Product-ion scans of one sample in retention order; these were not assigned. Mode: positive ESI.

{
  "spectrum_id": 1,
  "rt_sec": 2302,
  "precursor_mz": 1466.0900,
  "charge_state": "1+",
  "mz": [706.6011, 707.5945, 732.6324, 733.6273, 734.6076, 746.6816, 747.6817, 748.5863, 758.5896, 759.6921, 760.6965, 916.6384, 917.7252, 1407.2201],
  "rel": [34, 56, 590, 1000, 577, 100, 130, 97, 34, 53, 37, 50, 36, 62]
}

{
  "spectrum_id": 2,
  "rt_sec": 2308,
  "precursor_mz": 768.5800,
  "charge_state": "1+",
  "mz": [184.0415, 185.0321, 186.0273, 625.5620, 627.5763, 751.4178],
  "rel": [1000, 258, 94, 33, 226, 57]
}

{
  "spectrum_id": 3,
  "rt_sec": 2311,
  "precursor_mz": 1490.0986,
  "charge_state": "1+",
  "mz": [706.6572, 707.6899, 732.6072, 746.6364, 758.5721, 759.2399, 772.6302, 783.7523, 784.5779, 915.7369, 941.7013, 1431.1827],
  "rel": [34, 39, 893, 127, 1000, 42, 124, 38, 35, 61, 37, 61]
}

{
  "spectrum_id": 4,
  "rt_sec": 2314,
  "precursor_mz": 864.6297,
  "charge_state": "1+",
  "mz": [178.2161, 184.0717, 198.1729, 234.0345, 256.2585, 266.2845, 284.2930, 290.1442, 302.3054, 313.8371, 325.9619, 512.2967, 522.5197, 617.2827, 630.9086, 674.4132],
  "rel": [41, 744, 49, 47, 112, 58, 196, 44, 62, 48, 50, 52, 1000, 46, 46, 42]
}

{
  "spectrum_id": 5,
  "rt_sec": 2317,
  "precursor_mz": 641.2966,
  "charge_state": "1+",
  "mz": [249.2166, 267.2456, 340.0055, 624.2293],
  "rel": [31, 677, 184, 1000]
}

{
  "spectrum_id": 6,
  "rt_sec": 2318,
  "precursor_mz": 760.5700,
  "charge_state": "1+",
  "mz": [184.0439, 185.0205, 186.0355],
  "rel": [1000, 266, 110]
}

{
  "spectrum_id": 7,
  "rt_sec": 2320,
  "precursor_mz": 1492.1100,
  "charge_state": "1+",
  "mz": [732.5845, 733.5732, 734.5780, 746.6584, 747.6223, 748.6239, 758.6053, 759.6035, 760.6064, 772.5823, 773.6699, 774.6125, 916.6605, 917.7881, 942.7035, 943.7419, 1433.1132],
  "rel": [514, 858, 490, 78, 129, 81, 529, 1000, 614, 64, 120, 81, 78, 38, 48, 43, 101]
}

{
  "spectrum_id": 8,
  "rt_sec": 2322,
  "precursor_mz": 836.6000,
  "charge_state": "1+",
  "mz": [184.0135, 185.0012, 185.9961, 651.5510],
  "rel": [1000, 205, 40, 634]
}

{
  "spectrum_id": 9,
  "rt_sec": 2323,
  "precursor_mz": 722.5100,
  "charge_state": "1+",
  "mz": [184.0246, 185.0138, 359.2501, 361.2630, 362.2280, 364.2620, 598.5234, 704.5427, 705.5165],
  "rel": [120, 37, 316, 80, 305, 1000, 58, 204, 33]
}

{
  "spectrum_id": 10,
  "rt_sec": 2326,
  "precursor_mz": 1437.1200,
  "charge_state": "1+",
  "mz": [704.6444, 705.6304, 719.7539, 732.5894, 733.6597, 734.7296, 746.5927, 915.6520, 916.6384, 917.6720],
  "rel": [78, 660, 31, 973, 46, 38, 94, 1000, 68, 49]
}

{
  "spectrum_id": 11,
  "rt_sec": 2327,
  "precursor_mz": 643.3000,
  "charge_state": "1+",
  "mz": [267.2380, 269.2453, 340.1796, 341.0041, 341.9772, 625.4754, 626.2728],
  "rel": [392, 161, 36, 46, 116, 147, 1000]
}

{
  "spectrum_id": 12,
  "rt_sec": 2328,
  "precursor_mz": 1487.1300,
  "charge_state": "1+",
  "mz": [704.5793, 705.6427, 719.7045, 782.6232, 783.6500, 784.7117, 796.6909, 965.6816, 966.6713, 967.7202],
  "rel": [33, 557, 53, 1000, 76, 64, 112, 874, 46, 68]
}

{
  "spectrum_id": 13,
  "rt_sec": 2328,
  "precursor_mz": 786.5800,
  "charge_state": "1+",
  "mz": [184.0719, 185.0755, 186.0762],
  "rel": [1000, 227, 105]
}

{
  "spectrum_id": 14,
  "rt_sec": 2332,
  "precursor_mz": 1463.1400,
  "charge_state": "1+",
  "mz": [705.6291, 719.5757, 758.5902, 759.6464, 772.6762, 941.6687, 942.6689],
  "rel": [591, 38, 1000, 46, 98, 904, 53]
}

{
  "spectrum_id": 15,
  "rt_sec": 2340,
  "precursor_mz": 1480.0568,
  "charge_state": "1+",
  "mz": [720.5701, 721.6193, 722.6073, 732.5687, 733.6710, 734.6924, 735.6369, 736.6324, 746.8955, 747.7544, 748.7645, 758.6276, 759.6174, 760.6400, 772.7285, 773.7095, 774.7668, 1421.1338],
  "rel": [507, 893, 420, 58, 104, 80, 149, 72, 56, 181, 79, 515, 1000, 625, 55, 96, 77, 99]
}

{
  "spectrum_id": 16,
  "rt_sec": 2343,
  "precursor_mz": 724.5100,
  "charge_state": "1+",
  "mz": [359.2570, 360.2633, 361.2551, 364.2641, 365.2555, 366.2580, 583.5540, 668.3977, 706.5639],
  "rel": [159, 300, 226, 686, 1000, 568, 75, 158, 337]
}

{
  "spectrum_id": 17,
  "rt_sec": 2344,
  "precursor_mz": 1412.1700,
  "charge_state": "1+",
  "mz": [705.6370, 706.6306, 707.6041, 720.6081, 888.6920, 889.6794, 890.6626],
  "rel": [515, 1000, 566, 51, 164, 511, 465]
}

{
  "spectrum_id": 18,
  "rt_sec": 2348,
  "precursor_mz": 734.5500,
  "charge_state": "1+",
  "mz": [184.0500, 185.0267, 186.0439, 350.2326],
  "rel": [1000, 299, 129, 42]
}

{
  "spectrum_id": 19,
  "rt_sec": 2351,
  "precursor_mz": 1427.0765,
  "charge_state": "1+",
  "mz": [629.6120, 687.8616, 705.6807, 706.6031, 707.6447, 719.4424, 720.6477, 721.6318, 722.5995, 734.7201, 735.7184, 806.7805, 824.7515, 846.4724, 903.7234, 904.6483, 905.6338],
  "rel": [30, 35, 390, 775, 464, 33, 474, 1000, 424, 48, 83, 33, 44, 32, 257, 616, 411]
}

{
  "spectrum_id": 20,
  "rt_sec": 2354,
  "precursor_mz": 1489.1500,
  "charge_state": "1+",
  "mz": [705.6287, 706.6447, 707.6925, 719.7040, 782.6304, 783.7240, 784.6113, 798.6610, 965.6971, 966.7142, 967.6798, 968.6149],
  "rel": [536, 102, 41, 38, 54, 162, 974, 95, 37, 98, 1000, 39]
}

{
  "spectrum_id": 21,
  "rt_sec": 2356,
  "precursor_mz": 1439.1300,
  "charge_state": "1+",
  "mz": [705.6669, 706.6464, 707.6481, 720.6451, 721.6212, 732.6150, 733.6038, 734.6038, 746.6398, 747.7015, 748.6736, 890.6689, 915.6731, 916.6635, 917.6919, 1380.1428],
  "rel": [357, 777, 469, 54, 30, 652, 1000, 581, 61, 121, 40, 30, 335, 827, 628, 42]
}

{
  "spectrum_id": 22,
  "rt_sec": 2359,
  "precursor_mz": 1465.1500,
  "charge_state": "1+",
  "mz": [705.6248, 706.6265, 707.6129, 720.6870, 732.6126, 733.6033, 747.7190, 758.6152, 759.6119, 760.6116, 772.7295, 773.6528, 774.7046, 862.7858, 941.7416, 942.7021, 943.6750, 1406.2136],
  "rel": [309, 559, 353, 49, 189, 196, 36, 575, 1000, 506, 68, 86, 50, 37, 332, 737, 578, 60]
}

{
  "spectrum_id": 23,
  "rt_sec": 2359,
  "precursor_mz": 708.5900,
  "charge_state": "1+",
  "mz": [104.0427, 121.9969, 184.0718, 185.0760, 186.0765, 219.7656, 227.2378, 282.9032, 362.0266, 474.1984, 640.9783],
  "rel": [49, 65, 1000, 365, 261, 46, 51, 43, 54, 51, 51]
}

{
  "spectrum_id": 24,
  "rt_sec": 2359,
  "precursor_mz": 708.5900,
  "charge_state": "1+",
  "mz": [184.0300, 185.0237, 186.0383, 187.0186, 690.6371],
  "rel": [1000, 451, 305, 47, 93]
}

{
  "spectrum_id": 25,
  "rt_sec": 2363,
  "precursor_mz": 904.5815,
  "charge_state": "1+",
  "mz": [183.9905, 429.3997, 502.4232, 605.6259, 706.8297, 707.6092, 721.6148, 759.7108, 765.8833, 766.7907, 801.5514, 845.7620, 848.8076, 858.5870, 869.6469, 886.7119, 887.8336, 890.8828],
  "rel": [117, 157, 108, 320, 213, 433, 530, 486, 157, 295, 125, 142, 102, 119, 99, 201, 1000, 193]
}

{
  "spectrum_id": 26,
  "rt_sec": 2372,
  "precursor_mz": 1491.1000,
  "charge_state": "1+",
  "mz": [705.6853, 706.5999, 707.6315, 732.5912, 733.5801, 746.6419, 747.6178, 758.6031, 759.5752, 772.6276, 773.6056, 784.6083, 785.6156, 786.6708, 967.6514, 968.6913, 969.7607, 1432.1925],
  "rel": [251, 412, 245, 895, 750, 87, 143, 1000, 977, 115, 172, 412, 723, 300, 172, 634, 391, 152]
}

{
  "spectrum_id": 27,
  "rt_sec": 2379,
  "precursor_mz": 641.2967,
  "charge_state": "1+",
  "mz": [267.2580, 340.0105, 623.0153, 624.2863],
  "rel": [616, 187, 38, 1000]
}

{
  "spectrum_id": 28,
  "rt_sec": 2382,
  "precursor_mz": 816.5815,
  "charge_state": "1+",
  "mz": [184.0079, 506.4268, 550.3433, 631.5533, 675.5876],
  "rel": [1000, 31, 164, 143, 174]
}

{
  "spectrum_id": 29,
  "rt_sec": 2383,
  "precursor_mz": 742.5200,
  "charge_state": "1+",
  "mz": [184.0299, 599.5704, 600.6309, 601.5415, 602.1483, 683.5271],
  "rel": [122, 92, 141, 1000, 43, 38]
}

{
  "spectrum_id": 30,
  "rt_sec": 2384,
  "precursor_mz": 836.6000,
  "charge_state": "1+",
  "mz": [184.0310, 184.9921, 185.9942, 651.5721],
  "rel": [1000, 224, 43, 433]
}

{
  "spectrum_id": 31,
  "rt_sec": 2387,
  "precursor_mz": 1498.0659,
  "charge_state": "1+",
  "mz": [690.6111, 706.7149, 707.5383, 716.6658, 732.6499, 740.7092, 758.6143, 766.6837, 782.7679, 790.6790, 791.6282, 792.6240, 793.7216, 808.6588, 915.5394, 975.7228, 976.8555, 1439.2700],
  "rel": [377, 516, 377, 178, 527, 505, 528, 953, 200, 506, 696, 1000, 340, 395, 214, 293, 277, 238]
}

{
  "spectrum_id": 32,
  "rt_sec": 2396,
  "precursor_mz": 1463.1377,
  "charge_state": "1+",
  "mz": [704.7690, 705.6196, 719.6703, 758.6132, 759.7491, 772.6704, 941.6571, 942.8417, 943.8047],
  "rel": [64, 631, 50, 1000, 74, 95, 938, 56, 44]
}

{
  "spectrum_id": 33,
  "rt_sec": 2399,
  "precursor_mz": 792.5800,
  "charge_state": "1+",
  "mz": [184.0138, 185.0037, 186.0115, 550.3588, 551.3555, 552.3639, 651.5627],
  "rel": [1000, 163, 34, 32, 76, 37, 559]
}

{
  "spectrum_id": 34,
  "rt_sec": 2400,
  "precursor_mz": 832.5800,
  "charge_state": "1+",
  "mz": [183.9914, 647.5962, 648.5688, 649.5558, 772.5239, 773.5428],
  "rel": [1000, 51, 31, 34, 277, 160]
}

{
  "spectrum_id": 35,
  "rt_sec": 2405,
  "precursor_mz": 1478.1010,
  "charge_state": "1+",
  "mz": [720.5898, 732.5796, 734.5895, 746.5884, 758.6200, 760.5850, 772.5883, 903.6500, 915.8108, 929.6835, 941.6289, 1419.1722],
  "rel": [799, 535, 117, 616, 1000, 53, 145, 72, 41, 37, 60, 84]
}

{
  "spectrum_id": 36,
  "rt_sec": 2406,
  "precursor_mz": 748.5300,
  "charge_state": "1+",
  "mz": [184.0695, 185.0734, 186.0489, 359.2928, 361.3012, 364.3350, 388.2647, 390.3223, 607.5576, 730.6195],
  "rel": [404, 126, 53, 256, 38, 41, 167, 1000, 44, 193]
}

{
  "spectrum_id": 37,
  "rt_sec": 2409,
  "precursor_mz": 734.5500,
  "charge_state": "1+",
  "mz": [184.0124, 184.9933, 185.9909],
  "rel": [1000, 284, 118]
}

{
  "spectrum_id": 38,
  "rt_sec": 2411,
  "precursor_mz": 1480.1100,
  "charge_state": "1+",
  "mz": [690.5921, 720.5800, 721.5914, 722.5876, 732.6146, 733.6065, 734.6203, 746.6982, 747.7391, 748.7264, 758.6166, 759.6312, 760.6179, 761.7340, 773.6017, 790.6092, 804.7375, 1421.0796],
  "rel": [688, 555, 733, 429, 454, 701, 487, 506, 840, 416, 619, 1000, 755, 139, 148, 954, 144, 243]
}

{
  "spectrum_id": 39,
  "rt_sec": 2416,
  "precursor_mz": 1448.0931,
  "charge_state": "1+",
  "mz": [690.5721, 704.6289, 716.5706, 732.5857, 758.6047, 772.6199, 873.7131, 941.6956, 1389.1155],
  "rel": [842, 111, 117, 81, 1000, 151, 45, 88, 66]
}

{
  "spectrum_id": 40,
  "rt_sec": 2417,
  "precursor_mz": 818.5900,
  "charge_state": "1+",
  "mz": [184.0171, 185.0219, 550.3499, 551.3689, 552.3466, 633.6061, 801.3914],
  "rel": [1000, 140, 43, 82, 31, 46, 160]
}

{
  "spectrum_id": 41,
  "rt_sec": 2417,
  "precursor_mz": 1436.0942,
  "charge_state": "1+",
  "mz": [690.5798, 704.5974, 716.6227, 720.5995, 746.6021, 747.3141, 760.6371, 873.7083, 916.6990, 929.7876, 1377.0861],
  "rel": [915, 158, 105, 83, 1000, 45, 149, 43, 33, 73, 81]
}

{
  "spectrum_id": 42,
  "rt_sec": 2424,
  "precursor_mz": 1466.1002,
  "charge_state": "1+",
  "mz": [706.5913, 707.5826, 720.5811, 732.6241, 733.6559, 734.5883, 746.6157, 759.6221, 760.6248, 903.7596, 929.7317, 1407.1919],
  "rel": [32, 46, 925, 64, 90, 196, 1000, 53, 217, 58, 58, 70]
}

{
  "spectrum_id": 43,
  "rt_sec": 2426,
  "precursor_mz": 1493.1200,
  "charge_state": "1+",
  "mz": [733.7157, 746.6276, 747.6130, 760.7307, 761.6558, 772.6850, 773.6957, 929.8389, 930.7861, 1434.2155],
  "rel": [40, 1000, 924, 174, 153, 36, 36, 49, 48, 46]
}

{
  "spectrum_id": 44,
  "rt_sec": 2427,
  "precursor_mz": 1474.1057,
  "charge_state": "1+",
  "mz": [690.5881, 691.5728, 692.6011, 704.6021, 716.6055, 730.6750, 742.6790, 758.6104, 772.6438, 783.7679, 784.6440, 798.7394, 873.6698, 967.6904, 1415.1136],
  "rel": [794, 42, 34, 106, 306, 38, 45, 282, 31, 61, 1000, 151, 40, 108, 81]
}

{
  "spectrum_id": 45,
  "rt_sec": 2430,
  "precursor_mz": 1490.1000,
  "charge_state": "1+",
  "mz": [705.6898, 706.6157, 720.6850, 732.6139, 744.6973, 746.6237, 758.6239, 772.6389, 783.7695, 784.6429, 785.6683, 798.6631, 915.6858, 941.7404, 967.7316, 968.7372, 1431.2054],
  "rel": [61, 375, 41, 920, 36, 171, 1000, 178, 30, 497, 127, 54, 58, 50, 100, 112, 94]
}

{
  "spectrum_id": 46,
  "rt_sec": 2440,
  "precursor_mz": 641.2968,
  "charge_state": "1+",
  "mz": [249.2177, 267.2346, 339.9998, 585.4443, 624.2487],
  "rel": [30, 583, 207, 134, 1000]
}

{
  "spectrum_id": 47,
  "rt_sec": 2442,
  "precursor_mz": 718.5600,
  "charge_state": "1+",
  "mz": [184.0208, 184.9878, 186.0408, 577.5812],
  "rel": [1000, 107, 30, 117]
}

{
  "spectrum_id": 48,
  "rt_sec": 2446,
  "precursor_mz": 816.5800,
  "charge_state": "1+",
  "mz": [184.0292, 506.3762, 550.3763, 631.6357, 674.6196, 675.6155, 756.5831, 757.5863, 772.5701],
  "rel": [1000, 38, 175, 95, 34, 121, 221, 123, 41]
}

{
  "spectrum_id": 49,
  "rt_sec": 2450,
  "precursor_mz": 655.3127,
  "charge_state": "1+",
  "mz": [263.2292, 281.2629, 340.0057, 509.5346, 599.4240, 638.2347, 638.9296],
  "rel": [51, 687, 213, 31, 45, 1000, 35]
}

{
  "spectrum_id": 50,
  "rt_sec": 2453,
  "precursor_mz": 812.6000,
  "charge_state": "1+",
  "mz": [184.0412, 185.0284, 186.0464, 627.5987, 753.5559],
  "rel": [1000, 196, 57, 75, 100]
}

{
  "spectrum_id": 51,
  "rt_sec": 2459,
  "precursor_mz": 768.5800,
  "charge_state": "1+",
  "mz": [184.0066, 184.9921, 185.9841, 527.3236, 528.3438, 585.5079, 625.5322, 626.5635, 627.5525, 709.4854],
  "rel": [1000, 206, 63, 72, 49, 72, 43, 66, 524, 393]
}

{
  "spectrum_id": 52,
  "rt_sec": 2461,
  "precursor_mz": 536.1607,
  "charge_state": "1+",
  "mz": [149.0435, 167.0539, 221.0825, 223.0616, 225.0409, 239.0928, 264.2664, 281.0488, 299.0592, 326.9626, 341.0148, 344.9731, 359.0253, 415.0328],
  "rel": [471, 143, 105, 95, 40, 48, 49, 680, 1000, 37, 80, 275, 161, 299]
}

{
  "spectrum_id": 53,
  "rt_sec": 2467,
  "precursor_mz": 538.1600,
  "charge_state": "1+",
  "mz": [149.0435, 150.0422, 151.0401, 167.0539, 221.0825, 223.0634, 281.0486, 282.0492, 283.0459, 299.0591, 300.0593, 301.0561, 343.0125, 344.9728, 345.9731, 346.9708, 361.0223, 417.0307],
  "rel": [866, 139, 230, 271, 130, 104, 535, 248, 578, 817, 398, 1000, 89, 191, 168, 464, 143, 186]
}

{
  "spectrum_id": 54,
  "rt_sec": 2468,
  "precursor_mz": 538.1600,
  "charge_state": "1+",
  "mz": [281.0470, 282.0372, 283.0464, 504.1270, 505.1510, 520.1096, 521.1580],
  "rel": [81, 52, 108, 54, 348, 187, 1000]
}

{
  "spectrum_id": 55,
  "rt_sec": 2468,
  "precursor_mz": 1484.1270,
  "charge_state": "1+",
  "mz": [691.6708, 692.6440, 706.6582, 716.6486, 717.6509, 718.6484, 732.7238, 766.6540, 767.6468, 768.7216, 780.6976, 792.6848, 793.7238, 794.6537, 806.6566, 875.7496, 975.7174, 1425.2655],
  "rel": [46, 779, 97, 114, 167, 626, 73, 516, 208, 159, 90, 1000, 65, 45, 153, 45, 83, 97]
}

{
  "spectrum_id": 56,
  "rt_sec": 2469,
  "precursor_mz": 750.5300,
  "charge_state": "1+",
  "mz": [267.2778, 364.2645, 365.2812, 366.2770, 385.2831, 386.2830, 387.2847, 390.2938, 609.5656, 732.6002],
  "rel": [31, 770, 1000, 514, 195, 402, 301, 32, 149, 342]
}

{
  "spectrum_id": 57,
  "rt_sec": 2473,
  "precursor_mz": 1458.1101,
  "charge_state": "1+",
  "mz": [690.6779, 691.6606, 692.6146, 706.6503, 766.6173, 767.6237, 768.7045, 780.6498, 875.6626, 949.7903, 1399.1727],
  "rel": [31, 45, 1000, 93, 788, 61, 36, 132, 41, 99, 59]
}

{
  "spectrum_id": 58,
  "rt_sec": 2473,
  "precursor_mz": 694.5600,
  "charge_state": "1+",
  "mz": [184.0718, 185.0754, 186.0760],
  "rel": [1000, 295, 129]
}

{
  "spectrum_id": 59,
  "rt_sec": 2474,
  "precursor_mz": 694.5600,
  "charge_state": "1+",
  "mz": [184.0238, 185.0152, 186.0318, 638.4423],
  "rel": [1000, 329, 153, 101]
}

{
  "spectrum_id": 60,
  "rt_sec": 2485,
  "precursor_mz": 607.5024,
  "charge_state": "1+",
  "mz": [279.2378, 309.2088, 495.3030, 551.3534, 552.4038, 589.5264],
  "rel": [537, 34, 87, 1000, 37, 74]
}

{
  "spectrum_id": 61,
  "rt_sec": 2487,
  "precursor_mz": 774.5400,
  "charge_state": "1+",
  "mz": [184.0395, 385.2836, 390.2752, 390.9311, 633.5739, 756.5956],
  "rel": [95, 334, 1000, 44, 36, 139]
}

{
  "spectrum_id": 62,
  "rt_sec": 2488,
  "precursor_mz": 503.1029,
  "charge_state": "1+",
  "mz": [91.0567, 149.0435, 167.0540, 221.0824, 239.0929, 281.0488, 283.0273, 299.0592, 326.9625, 341.0149, 344.9732, 359.0258, 415.0327],
  "rel": [70, 1000, 289, 170, 83, 473, 48, 730, 72, 62, 528, 127, 45]
}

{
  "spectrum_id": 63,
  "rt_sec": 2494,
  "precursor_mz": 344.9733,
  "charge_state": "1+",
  "mz": [120.9946, 226.2272, 233.1621, 241.2147, 242.2607, 270.3019, 283.2527, 285.1655, 288.2840, 289.2570, 298.1522, 299.1812, 301.2043, 309.1649, 313.1970, 327.2213, 328.2068, 329.0119],
  "rel": [69, 93, 532, 55, 55, 45, 56, 61, 560, 330, 68, 82, 69, 73, 1000, 610, 88, 75]
}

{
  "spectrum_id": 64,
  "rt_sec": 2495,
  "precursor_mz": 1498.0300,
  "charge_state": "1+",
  "mz": [692.7133, 705.6354, 706.6652, 716.6076, 720.5647, 732.5989, 746.6168, 766.6283, 767.6062, 780.7200, 782.6611, 792.6238, 793.6887, 806.6897, 915.7308, 949.7745, 976.7935, 1439.2061],
  "rel": [42, 44, 178, 101, 72, 846, 89, 1000, 31, 161, 190, 297, 60, 110, 71, 65, 30, 68]
}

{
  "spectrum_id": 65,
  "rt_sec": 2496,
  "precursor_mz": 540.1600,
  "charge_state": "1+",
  "mz": [149.0434, 151.0401, 281.0487, 282.0487, 283.0457, 284.0462, 285.0439, 299.0591, 300.0595, 301.0562, 302.0567, 303.0537, 346.9712, 348.9678, 417.0298, 418.0297, 419.0287, 522.5215],
  "rel": [470, 349, 211, 156, 705, 214, 248, 253, 324, 1000, 352, 436, 212, 194, 201, 164, 527, 165]
}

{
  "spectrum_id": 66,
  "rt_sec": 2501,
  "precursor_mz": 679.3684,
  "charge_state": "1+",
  "mz": [184.0205, 305.2966, 322.0025, 323.3115, 538.5965, 555.5351, 567.3614, 623.4407, 661.5336, 662.3790],
  "rel": [134, 176, 350, 1000, 45, 38, 156, 884, 169, 944]
}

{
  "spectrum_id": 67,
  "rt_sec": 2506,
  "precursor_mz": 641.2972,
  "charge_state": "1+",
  "mz": [267.2386, 340.0106, 585.4531, 624.2025],
  "rel": [613, 188, 242, 1000]
}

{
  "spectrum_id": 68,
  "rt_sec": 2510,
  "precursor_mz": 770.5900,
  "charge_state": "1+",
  "mz": [184.0146, 185.0029, 185.9994, 386.2285, 505.3325, 629.5518, 647.5524, 727.5059],
  "rel": [827, 193, 67, 49, 36, 235, 94, 1000]
}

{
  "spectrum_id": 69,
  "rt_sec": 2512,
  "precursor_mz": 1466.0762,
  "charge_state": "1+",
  "mz": [692.7298, 693.7433, 706.5787, 718.7434, 719.7340, 720.6754, 732.7390, 733.7739, 734.6763, 746.6114, 747.6923, 748.7339, 760.7050, 761.7160, 772.7447, 773.6474, 774.7158, 1407.1819],
  "rel": [225, 273, 235, 714, 1000, 980, 726, 412, 859, 868, 799, 700, 473, 273, 124, 359, 149, 209]
}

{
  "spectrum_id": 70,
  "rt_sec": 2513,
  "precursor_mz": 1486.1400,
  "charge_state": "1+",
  "mz": [692.6250, 693.6255, 718.6326, 719.6277, 720.5986, 732.6196, 742.6895, 744.7266, 766.6371, 767.6299, 768.6587, 769.6392, 770.7429, 782.6837, 793.7576, 794.7018, 951.6896, 1427.1857],
  "rel": [114, 89, 965, 269, 162, 114, 76, 155, 165, 172, 1000, 120, 63, 139, 80, 129, 81, 97]
}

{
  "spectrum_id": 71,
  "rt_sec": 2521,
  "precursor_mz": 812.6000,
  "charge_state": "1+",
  "mz": [184.0168, 185.0080, 186.0134, 627.5538, 671.4847, 753.5197, 769.4786],
  "rel": [1000, 232, 57, 848, 38, 70, 58]
}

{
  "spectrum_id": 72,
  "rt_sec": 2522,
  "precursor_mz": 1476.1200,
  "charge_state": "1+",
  "mz": [692.6370, 706.6841, 716.6085, 718.6012, 732.6098, 733.6074, 734.7451, 742.6113, 743.7305, 744.7224, 758.6162, 760.7153, 769.6514, 770.7225, 772.6793, 784.6368, 941.7321, 1417.2014],
  "rel": [147, 59, 78, 1000, 235, 70, 121, 148, 60, 240, 775, 70, 66, 55, 150, 130, 77, 104]
}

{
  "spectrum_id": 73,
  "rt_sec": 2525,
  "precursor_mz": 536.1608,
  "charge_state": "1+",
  "mz": [149.0436, 167.0541, 221.0825, 223.0618, 239.0928, 281.0489, 299.0593, 341.0148, 344.9733, 359.0253, 415.0329, 479.2670, 480.2703],
  "rel": [431, 134, 92, 85, 60, 657, 1000, 72, 246, 144, 338, 212, 75]
}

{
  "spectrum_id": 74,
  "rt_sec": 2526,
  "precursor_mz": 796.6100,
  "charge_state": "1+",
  "mz": [184.0246, 185.0141, 186.0383, 655.5690, 753.5263],
  "rel": [1000, 179, 47, 58, 132]
}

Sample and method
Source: Homo sapiens
Instrument: LTQ Orbitrap Velos
Preparation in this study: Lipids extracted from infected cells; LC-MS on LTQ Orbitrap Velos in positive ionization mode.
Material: cells
Treatment: icSARS-CoV delta ORF6 mutant infection
Method: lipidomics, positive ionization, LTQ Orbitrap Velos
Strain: 2B4
Time: 24 h post-infection
Dose: MOI 5
Study: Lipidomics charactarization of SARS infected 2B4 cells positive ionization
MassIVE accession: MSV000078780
